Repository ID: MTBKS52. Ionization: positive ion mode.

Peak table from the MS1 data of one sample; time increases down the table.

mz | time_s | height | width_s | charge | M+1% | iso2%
509.497 | 1031 | 4.7e1 | 5 | - | - | -
466.437 | 1031 | 4.1e1 | 5 | - | - | -
663.671 | 1032 | 8.5e1 | 4 | - | - | -
699.655 | 1032 | 3.5e1 | 4 | - | - | -
629.565 | 1032 | 9.2e1 | 6 | - | - | -
677.663 | 1032 | 8.3e1 | 4 | - | - | -
613.558 | 1032 | 7.2e1 | 5 | - | - | -
537.513 | 1033 | 9.1e1 | 10 | - | - | -
575.405 | 1033 | 4.6e1 | 5 | - | - | -
758.703 | 1033 | 4.2e1 | 7 | - | - | -
559.470 | 1034 | 5.0e1 | 4 | - | - | -
740.676 | 1034 | 4.4e1 | 5 | - | - | -
520.494 | 1034 | 9.4e1 | 3 | - | - | -
713.680 | 1034 | 4.2e1 | 4 | - | - | -
738.718 | 1034 | 3.8e1 | 5 | - | - | -
469.901 | 1035 | 4.3e1 | 3 | - | - | -
675.670 | 1035 | 8.3e1 | 3 | - | - | -
525.514 | 1035 | 7.7e1 | 5 | - | - | -
484.482 | 1035 | 5.7e1 | 3 | - | - | -
385.289 | 1035 | 3.1e1 | 4 | - | - | -
764.517 | 1036 | 8.7e1 | 5 | - | - | -
519.483 | 1036 | 4.1e1 | 5 | - | - | -
530.830 | 1036 | 3.7e1 | 3 | - | - | -
667.653 | 1036 | 5.3e1 | 3 | - | - | -
1042.803 | 1037 | 4.6e1 | 6 | - | - | -
102.092 | 1037 | 2.9e1 | 8 | - | - | -
506.479 | 1037 | 7.7e1 | 6 | - | - | -
730.700 | 1037 | 4.7e1 | 5 | - | - | -
1300.281 | 1037 | 3.9e1 | 4 | 1 | 90 | -
385.281 | 1037 | 3.3e1 | 4 | - | - | -
774.828 | 1037 | 2.9e1 | 4 | - | - | -
530.528 | 1038 | 3.0e1 | 5 | - | - | -
144.987 | 1038 | 9.4e1 | 12 | - | - | -
720.720 | 1038 | 6.8e1 | 4 | - | - | -
615.564 | 1039 | 9.6e1 | 3 | - | - | -
657.593 | 1039 | 7.5e1 | 4 | - | - | -
542.557 | 1039 | 6.8e1 | 4 | - | - | -
539.528 | 1039 | 9.7e1 | 3 | - | - | -
702.682 | 1039 | 9.4e1 | 4 | - | - | -
974.843 | 1039 | 5.4e1 | 5 | - | - | -
